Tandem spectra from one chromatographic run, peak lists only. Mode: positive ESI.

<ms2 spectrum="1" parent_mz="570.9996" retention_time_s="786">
<mz>165.0009 221.0508 240.0146 241.0181 242.0103 254.0304 282.0266 328.9688 343.9909 434.9966 480.9848 498.9370 513.9590 528.9873 529.9903 530.9826 570.9979</mz>
<ab>62 54 1000 110 60 246 112 69 49 51 48 56 52 467 125 90 348</ab>
</ms2>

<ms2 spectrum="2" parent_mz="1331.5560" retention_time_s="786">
<mz>155.0714 1331.5546</mz>
<ab>22 1000</ab>
</ms2>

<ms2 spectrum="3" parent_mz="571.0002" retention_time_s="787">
<mz>165.0009 221.0495 240.0153 241.0171 242.0120 254.0302 282.0250 328.9667 343.9908 480.9808 498.9392 528.9869 529.9912 530.9824 570.9960</mz>
<ab>42 66 1000 112 72 242 100 49 47 53 68 432 130 80 303</ab>
</ms2>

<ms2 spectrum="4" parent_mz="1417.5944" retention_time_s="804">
<mz>155.0701 1417.5903</mz>
<ab>31 1000</ab>
</ms2>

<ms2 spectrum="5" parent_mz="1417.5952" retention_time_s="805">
<mz>155.0697 1417.5879</mz>
<ab>30 1000</ab>
</ms2>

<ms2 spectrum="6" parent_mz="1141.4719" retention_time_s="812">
<mz>155.0706 367.1361 453.1723 539.2098 625.2471 711.2809 797.3210 1141.4678</mz>
<ab>13 16 21 27 30 34 22 1000</ab>
</ms2>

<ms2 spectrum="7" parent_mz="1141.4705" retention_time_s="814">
<mz>155.0707 281.1007 367.1363 453.1735 539.2114 540.2109 625.2496 711.2838 712.2879 797.3196 883.3546 969.3939 1055.4347 1141.4685</mz>
<ab>14 11 17 28 39 13 41 37 11 20 21 18 22 1000</ab>
</ms2>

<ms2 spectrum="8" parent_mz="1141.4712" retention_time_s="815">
<mz>367.1373 453.1736 539.2094 625.2459 711.2837 797.3239 1141.4686</mz>
<ab>18 23 28 29 26 19 1000</ab>
</ms2>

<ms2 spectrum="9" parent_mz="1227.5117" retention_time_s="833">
<mz>155.0705 625.2451 797.3200 1227.5017</mz>
<ab>17 18 16 1000</ab>
</ms2>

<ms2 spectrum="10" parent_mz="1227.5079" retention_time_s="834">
<mz>155.0703 453.1736 625.2477 711.2820 797.3224 969.3969 1227.5051</mz>
<ab>24 9 18 15 13 13 1000</ab>
</ms2>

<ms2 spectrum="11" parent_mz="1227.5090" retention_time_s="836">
<mz>155.0700 1227.5060</mz>
<ab>20 1000</ab>
</ms2>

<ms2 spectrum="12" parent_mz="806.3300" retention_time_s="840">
<mz>69.0329 155.0705 281.1012 367.1363 401.1102 453.1709 803.3140 803.8182 804.3261 804.8242 806.3237</mz>
<ab>45 125 58 45 36 50 157 202 95 52 1000</ab>
</ms2>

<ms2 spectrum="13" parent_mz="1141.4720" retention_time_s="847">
<mz>1141.4645</mz>
<ab>1000</ab>
</ms2>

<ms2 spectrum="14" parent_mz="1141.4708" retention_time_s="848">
<mz>1141.4636</mz>
<ab>1000</ab>
</ms2>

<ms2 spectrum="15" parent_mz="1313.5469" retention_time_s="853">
<mz>155.0703 241.1068 1313.5400</mz>
<ab>22 14 1000</ab>
</ms2>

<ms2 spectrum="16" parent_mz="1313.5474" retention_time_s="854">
<mz>155.0705 1313.5422</mz>
<ab>20 1000</ab>
</ms2>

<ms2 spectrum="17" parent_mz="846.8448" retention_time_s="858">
<mz>69.0331 155.0699 173.0813 846.8425</mz>
<ab>273 722 117 1000</ab>
</ms2>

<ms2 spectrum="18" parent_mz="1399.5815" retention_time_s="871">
<mz>155.0697 241.1076 1399.5748</mz>
<ab>23 14 1000</ab>
</ms2>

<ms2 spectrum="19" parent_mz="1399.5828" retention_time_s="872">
<mz>155.0691 1399.5742</mz>
<ab>18 1000</ab>
</ms2>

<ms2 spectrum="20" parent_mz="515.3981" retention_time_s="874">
<mz>85.1014 95.0858 112.0281 121.0334 131.0017 223.0491 231.1434 240.1489 295.1947 313.2063 331.2164 350.2584 350.7599 351.2617 387.2426 515.3967</mz>
<ab>45 58 284 43 134 205 399 51 196 125 79 1000 403 108 185 417</ab>
</ms2>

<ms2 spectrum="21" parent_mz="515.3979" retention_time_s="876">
<mz>85.1009 95.0851 112.0278 131.0015 223.0488 231.1428 295.1945 313.2051 313.2744 331.2157 350.2577 350.7597 351.2607 387.2425 388.2456 515.3954</mz>
<ab>65 43 283 125 238 374 178 139 43 59 1000 406 105 184 41 353</ab>
</ms2>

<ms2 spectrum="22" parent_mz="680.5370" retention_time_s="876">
<mz>115.0862 231.1427 350.2575 350.7591 351.2606 353.2660 354.2699 515.3957 515.8975 516.3985</mz>
<ab>60 130 817 349 87 1000 167 334 233 82</ab>
</ms2>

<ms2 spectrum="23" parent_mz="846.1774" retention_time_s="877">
<mz>350.2577 350.7593 351.2603 515.3958 515.8976 516.3992</mz>
<ab>1000 393 103 376 236 86</ab>
</ms2>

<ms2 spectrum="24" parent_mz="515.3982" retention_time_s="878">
<mz>95.0855 112.0281 131.0014 223.0488 231.1428 240.1471 295.1942 313.2046 331.2152 350.2575 350.7590 351.2617 387.2419 515.3959</mz>
<ab>48 265 113 193 350 46 164 127 68 1000 435 104 164 358</ab>
</ms2>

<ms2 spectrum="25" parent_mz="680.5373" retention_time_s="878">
<mz>231.1429 350.2576 350.7593 351.2606 353.2662 354.2698 515.3960 515.8978 516.3990</mz>
<ab>128 747 321 81 1000 168 326 224 70</ab>
</ms2>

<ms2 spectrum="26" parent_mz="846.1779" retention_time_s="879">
<mz>350.2574 350.7592 351.2607 515.3951 515.8972 516.3988</mz>
<ab>1000 430 106 365 244 85</ab>
</ms2>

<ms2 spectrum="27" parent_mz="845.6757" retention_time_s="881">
<mz>350.2570 350.7589 351.2603 515.3948 515.8970 516.3978</mz>
<ab>1000 397 102 388 219 75</ab>
</ms2>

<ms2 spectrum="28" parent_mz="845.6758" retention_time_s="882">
<mz>350.2577 350.7598 351.2608 515.3960 515.8977 516.3997</mz>
<ab>1000 430 116 448 281 98</ab>
</ms2>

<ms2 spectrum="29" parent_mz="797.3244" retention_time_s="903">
<mz>69.0342 155.0704 281.1016 367.1393 453.1748 711.2800 754.3032 794.3156 794.8177 795.3313 795.8161 797.3216</mz>
<ab>91 96 89 87 78 51 54 123 227 115 67 1000</ab>
</ms2>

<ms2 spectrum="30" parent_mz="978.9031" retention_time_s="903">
<mz>69.0337 155.0710 975.3922 975.9146 976.4151 976.9252 978.9033</mz>
<ab>33 122 48 114 104 61 1000</ab>
</ms2>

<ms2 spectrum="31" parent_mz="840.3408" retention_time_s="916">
<mz>69.0338 155.0696 367.1390 453.1762 837.3261 837.8370 838.3427 840.3384</mz>
<ab>50 72 79 48 85 141 119 1000</ab>
</ms2>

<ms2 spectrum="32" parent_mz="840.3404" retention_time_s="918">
<mz>69.0335 155.0705 367.1373 453.1747 797.3214 837.3300 837.8347 838.3542 840.3391</mz>
<ab>83 122 81 67 54 114 151 134 1000</ab>
</ms2>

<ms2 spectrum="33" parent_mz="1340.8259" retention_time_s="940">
<mz>563.5022 564.5056 565.5096 704.5206 705.5244 1340.8171</mz>
<ab>1000 371 68 389 157 228</ab>
</ms2>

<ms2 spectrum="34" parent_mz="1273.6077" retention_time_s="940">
<mz>581.2421 582.2462 637.3049 638.3084 639.3112 1273.6031</mz>
<ab>147 43 1000 346 72 458</ab>
</ms2>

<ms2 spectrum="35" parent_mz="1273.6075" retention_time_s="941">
<mz>581.2418 582.2457 637.3046 638.3079 639.3113 1273.6017</mz>
<ab>141 42 1000 345 65 378</ab>
</ms2>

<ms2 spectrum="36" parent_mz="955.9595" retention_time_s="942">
<mz>581.2422 582.2453 637.3041 638.3079 639.3118</mz>
<ab>318 101 1000 378 86</ab>
</ms2>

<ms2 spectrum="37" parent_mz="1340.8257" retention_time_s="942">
<mz>563.5024 564.5054 565.5093 704.5208 705.5248 1340.8191</mz>
<ab>1000 373 67 389 160 226</ab>
</ms2>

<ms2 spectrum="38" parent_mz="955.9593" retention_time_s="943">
<mz>581.2419 582.2452 637.3046 638.3080 639.3115</mz>
<ab>309 94 1000 359 78</ab>
</ms2>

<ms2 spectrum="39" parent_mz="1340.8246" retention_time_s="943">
<mz>563.5027 564.5063 565.5096 704.5208 705.5243 1340.8184</mz>
<ab>1000 369 70 401 153 229</ab>
</ms2>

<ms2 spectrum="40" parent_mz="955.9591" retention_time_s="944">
<mz>581.2432 582.2471 637.3054 638.3087 639.3113</mz>
<ab>274 87 1000 351 74</ab>
</ms2>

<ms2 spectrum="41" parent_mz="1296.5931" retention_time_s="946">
<mz>637.3049 659.2875 660.2910 661.2932 977.4371 977.9382 978.4395 1293.0831 1293.5848 1294.0878 1294.5924 1296.5896</mz>
<ab>43 1000 379 73 125 155 78 97 88 72 41 513</ab>
</ms2>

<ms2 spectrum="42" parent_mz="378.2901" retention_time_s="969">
<mz>81.0698 112.0285 131.0019 149.0116 223.0502 323.2260 341.2375 378.2898</mz>
<ab>103 150 256 86 97 263 128 1000</ab>
</ms2>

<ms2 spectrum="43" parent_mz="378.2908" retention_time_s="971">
<mz>95.0859 112.0277 131.0018 149.0121 223.0498 245.1619 323.2266 341.2380 341.3055 359.2480 378.2898</mz>
<ab>41 181 312 81 45 50 241 186 109 110 1000</ab>
</ms2>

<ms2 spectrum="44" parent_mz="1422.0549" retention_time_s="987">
<mz>563.5029 564.5067 565.5127 718.5372 719.5408 1422.0527</mz>
<ab>1000 353 58 252 110 447</ab>
</ms2>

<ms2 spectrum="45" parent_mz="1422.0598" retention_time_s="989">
<mz>563.5033 564.5076 565.5111 718.5367 719.5415 1422.0544</mz>
<ab>1000 347 64 258 108 536</ab>
</ms2>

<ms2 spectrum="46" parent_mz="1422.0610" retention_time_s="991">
<mz>563.5029 564.5062 565.5094 718.5366 719.5400 1422.0515</mz>
<ab>1000 418 76 271 115 442</ab>
</ms2>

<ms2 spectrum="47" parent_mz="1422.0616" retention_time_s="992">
<mz>563.5040 564.5082 565.5074 718.5359 719.5428 1422.0535</mz>
<ab>1000 366 73 281 99 518</ab>
</ms2>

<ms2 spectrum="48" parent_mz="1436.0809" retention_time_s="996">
<mz>563.5040 564.5072 565.5088 589.5140 591.5369 592.5394 704.5233 718.5391 719.5459 1436.0729</mz>
<ab>1000 339 58 44 172 97 103 112 72 454</ab>
</ms2>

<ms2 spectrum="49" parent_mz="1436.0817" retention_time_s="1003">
<mz>563.5038 564.5062 565.5106 589.5195 591.5347 592.5376 704.5228 718.5402 719.5422 1434.0571 1436.0675</mz>
<ab>1000 322 44 59 164 82 90 132 49 76 507</ab>
</ms2>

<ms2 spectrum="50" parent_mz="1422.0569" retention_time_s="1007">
<mz>563.5032 564.5073 565.5089 718.5375 719.5402 1422.0524</mz>
<ab>1000 366 74 253 104 498</ab>
</ms2>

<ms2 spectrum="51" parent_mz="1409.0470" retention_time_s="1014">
<mz>563.5027 564.5067 565.5107 704.5214 1409.0406</mz>
<ab>1000 364 74 97 350</ab>
</ms2>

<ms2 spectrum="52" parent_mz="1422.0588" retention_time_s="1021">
<mz>563.5057 564.5098 565.5131 718.5408 719.5437 1422.0588</mz>
<ab>1000 380 61 245 95 474</ab>
</ms2>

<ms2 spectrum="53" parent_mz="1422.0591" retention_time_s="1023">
<mz>156.0424 563.5049 564.5092 565.5121 718.5402 719.5457 1422.0590</mz>
<ab>51 1000 351 64 274 119 465</ab>
</ms2>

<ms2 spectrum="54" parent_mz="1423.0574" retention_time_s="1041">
<mz>563.5018 564.5058 565.5063 718.5351 719.5411 1423.0519</mz>
<ab>1000 357 70 260 107 398</ab>
</ms2>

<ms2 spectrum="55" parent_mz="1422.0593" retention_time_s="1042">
<mz>563.5013 564.5041 565.5084 718.5352 719.5376 1422.0479</mz>
<ab>1000 390 64 262 116 506</ab>
</ms2>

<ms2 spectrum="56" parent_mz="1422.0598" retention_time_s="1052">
<mz>563.5037 564.5077 565.5099 718.5403 719.5422 1422.0568</mz>
<ab>1000 342 64 228 104 525</ab>
</ms2>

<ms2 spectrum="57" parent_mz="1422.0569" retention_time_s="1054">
<mz>563.5041 564.5076 565.5099 718.5376 719.5416 1422.0536</mz>
<ab>1000 323 82 252 104 479</ab>
</ms2>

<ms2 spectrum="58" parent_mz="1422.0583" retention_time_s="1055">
<mz>563.5051 564.5078 565.5087 718.5393 719.5425 1422.0570</mz>
<ab>1000 345 65 253 88 468</ab>
</ms2>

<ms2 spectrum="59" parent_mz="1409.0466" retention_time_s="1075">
<mz>563.5037 564.5064 565.5115 704.5206 705.5255 1409.0400</mz>
<ab>1000 385 87 119 44 375</ab>
</ms2>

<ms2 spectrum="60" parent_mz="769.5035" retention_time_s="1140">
<mz>81.0695 95.0855 97.1008 109.1004 120.9655 135.1176 176.9918 195.0029 207.0535 769.4993</mz>
<ab>44 69 45 64 45 49 50 1000 272 415</ab>
</ms2>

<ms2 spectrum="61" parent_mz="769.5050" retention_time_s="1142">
<mz>81.0695 95.0860 109.1003 120.9655 121.1020 195.0030 207.0524 769.5010</mz>
<ab>59 64 55 59 50 1000 390 428</ab>
</ms2>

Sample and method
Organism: Burkholderia
MS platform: impact
Run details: genotype: wild type; medium: LB; strain: Burkholderia cenocepacia J2315; extract: ethyl acetate
Data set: Burkholderia trimethoprim LB
